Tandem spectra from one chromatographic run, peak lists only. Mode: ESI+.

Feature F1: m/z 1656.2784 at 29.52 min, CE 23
{"msms": {"202.0888": 100,"616.7400": 68,"415.4786": 65,"561.1090": 60,"253.4904": 59,"214.0134": 54}}

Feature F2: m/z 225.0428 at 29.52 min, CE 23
{"msms": {"225.0427": 100,"155.1498": 33,"62.9029": 32,"53.9857": 27}}

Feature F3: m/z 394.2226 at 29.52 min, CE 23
{"msms": {"161.1452": 100,"233.1042": 96,"168.8111": 95,"267.1095": 95,"118.8820": 93,"68.0222": 92,"133.0317": 87,"55.9417": 85}}

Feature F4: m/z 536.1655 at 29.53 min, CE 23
{"msms": {"299.0610": 100,"415.0362": 52,"202.0657": 38,"503.1054": 35,"255.0400": 22,"133.9606": 21,"357.2169": 21,"281.0511": 21,"57.9088": 18}}

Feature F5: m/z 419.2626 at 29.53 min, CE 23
{"msms": {"135.1278": 100,"67.9640": 86,"283.2120": 84,"350.8925": 82,"380.1664": 78,"53.0124": 74,"62.9245": 74,"214.1565": 71,"169.8574": 68}}

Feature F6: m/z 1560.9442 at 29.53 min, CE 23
{"msms": {"202.0887": 100,"1273.4114": 57,"354.1743": 53,"349.4874": 51,"223.5953": 49,"694.7530": 47}}

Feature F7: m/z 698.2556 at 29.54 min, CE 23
{"msms": {"369.1221": 100,"202.0889": 85,"221.0844": 77,"239.0947": 62,"464.9771": 46,"84.0117": 44}}

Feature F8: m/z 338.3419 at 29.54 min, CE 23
{"msms": {"338.3418": 100,"216.1855": 52,"153.0530": 42,"242.0322": 38,"62.0094": 36}}

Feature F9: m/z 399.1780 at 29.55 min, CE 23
{"msms": {"399.1777": 100,"171.8240": 2,"85.9345": 2,"290.8743": 2,"149.1012": 2,"75.9483": 2,"95.0728": 2,"74.0616": 2}}

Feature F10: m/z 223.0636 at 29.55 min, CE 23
{"msms": {"223.0637": 100,"202.0657": 37,"179.0067": 19}}

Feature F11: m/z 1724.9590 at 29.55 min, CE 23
{"msms": {"467.5625": 100,"448.1577": 96,"688.4419": 94,"259.0096": 86,"865.6794": 84,"309.4321": 83,"708.0340": 81}}

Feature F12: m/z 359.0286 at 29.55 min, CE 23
{"msms": {"165.0999": 100,"340.3971": 95,"184.1652": 89,"355.0652": 89,"164.0296": 87}}

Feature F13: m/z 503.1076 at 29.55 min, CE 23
{"msms": {"299.0627": 100,"415.0373": 66,"202.0890": 53,"167.0552": 43,"281.0507": 42,"205.8916": 38,"341.7561": 33,"288.8123": 32,"129.0091": 32,"153.9434": 28,"317.9100": 28,"449.0429": 27,"445.0252": 27,"180.1784": 26}}

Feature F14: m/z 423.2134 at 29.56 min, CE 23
{"msms": {"423.2135": 100,"113.0382": 9,"187.0799": 8,"67.0428": 8,"211.0023": 8}}

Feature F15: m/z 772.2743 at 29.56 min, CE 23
{"msms": {"202.0889": 100,"80.9479": 94,"107.9671": 68,"554.8109": 61,"167.9990": 57,"206.1403": 54,"324.9245": 52}}

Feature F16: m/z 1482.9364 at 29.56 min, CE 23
{"msms": {"202.0887": 100,"1253.3268": 64,"209.0142": 59,"1129.9757": 58,"309.6645": 58,"287.0613": 53}}

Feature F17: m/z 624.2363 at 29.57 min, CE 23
{"msms": {"578.9197": 100,"147.0079": 93,"554.4075": 88,"151.1045": 80,"403.6751": 80}}

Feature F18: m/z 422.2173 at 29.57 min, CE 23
{"msms": {"420.6356": 100,"359.4590": 97,"141.6204": 85,"222.4125": 79,"138.3022": 73,"229.7103": 73,"82.1530": 73,"174.7703": 70,"72.6570": 69,"72.4814": 66,"350.8611": 66,"135.0321": 65,"128.4051": 65,"95.1322": 63,"89.2808": 61,"84.4611": 60}}

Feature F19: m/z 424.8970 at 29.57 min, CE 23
{"msms": {"267.1696": 100,"201.9131": 97,"379.6932": 90,"197.0515": 84,"337.9844": 82,"89.0569": 80,"173.1375": 80,"51.9715": 78}}

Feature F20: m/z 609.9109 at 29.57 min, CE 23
{"msms": {"355.0700": 100,"299.0620": 12,"239.0949": 11,"221.0845": 10,"415.0359": 9,"489.0556": 5,"281.0515": 4,"371.1001": 3,"418.9948": 3,"149.0444": 3,"146.0018": 2,"457.7528": 2,"545.9407": 2,"495.0147": 2,"531.6068": 2,"189.8840": 2}}

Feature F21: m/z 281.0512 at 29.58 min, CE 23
{"msms": {"202.0891": 100,"281.0500": 93,"134.9546": 60,"83.9253": 56,"189.1297": 48,"211.2542": 48}}

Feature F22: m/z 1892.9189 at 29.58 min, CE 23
{"msms": {"563.4163": 100,"720.0018": 98,"847.9009": 96,"1023.7600": 90,"890.0332": 90}}

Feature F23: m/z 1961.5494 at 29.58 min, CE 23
{"msms": {"470.1504": 100,"1206.3270": 99,"659.9065": 98,"718.6843": 98,"245.0977": 91,"804.9445": 85,"709.9716": 83,"185.9500": 82,"411.6706": 81,"264.4091": 80,"180.8423": 79}}

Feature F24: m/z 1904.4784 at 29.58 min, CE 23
{"msms": {"699.2375": 100,"976.4209": 96,"1215.3905": 95,"666.5303": 93,"219.8199": 91,"163.6320": 82}}

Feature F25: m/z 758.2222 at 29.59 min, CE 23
{"msms": {"299.0615": 100,"429.0886": 50,"503.1075": 50,"415.0370": 44,"355.0700": 36,"281.0507": 31,"359.0282": 28,"239.0952": 17,"167.0557": 14,"221.0848": 13,"149.0451": 10,"341.0180": 8,"758.2290": 7,"225.0431": 6,"295.1035": 6,"550.9368": 5,"466.5465": 5,"107.9669": 5}}

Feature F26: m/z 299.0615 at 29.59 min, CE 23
{"msms": {"202.0656": 100,"270.1761": 54,"82.9069": 49,"294.3633": 49,"75.0108": 45,"222.2724": 44}}

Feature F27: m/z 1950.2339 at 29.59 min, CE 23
{"msms": {"155.2607": 100,"966.7290": 84,"598.1689": 83,"292.5710": 83,"439.4684": 79}}

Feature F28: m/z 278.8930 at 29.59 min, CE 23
{"msms": {"195.5538": 100,"62.2127": 92,"233.4019": 87,"95.3646": 87,"118.0653": 86,"68.3064": 85,"147.5976": 82,"89.5081": 82,"203.9825": 80,"100.2083": 78}}

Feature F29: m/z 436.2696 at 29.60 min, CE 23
{"msms": {"115.7233": 100,"90.5627": 90,"62.6673": 89,"50.5807": 89,"135.2111": 85,"239.2058": 84}}

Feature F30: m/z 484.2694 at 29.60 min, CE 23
{"msms": {"450.5106": 100,"104.0734": 100,"475.9217": 89,"472.7532": 87,"88.9777": 82}}

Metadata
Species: Homo sapiens
Acquired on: Thermo Orbitrap Exploris 240
Material: cultured fibroblast cells
Strain: HFF-hTERT fibroblasts
Time: 48 hours post infection
Treatment: HCMV infection (TB40/E-GFP)
Sample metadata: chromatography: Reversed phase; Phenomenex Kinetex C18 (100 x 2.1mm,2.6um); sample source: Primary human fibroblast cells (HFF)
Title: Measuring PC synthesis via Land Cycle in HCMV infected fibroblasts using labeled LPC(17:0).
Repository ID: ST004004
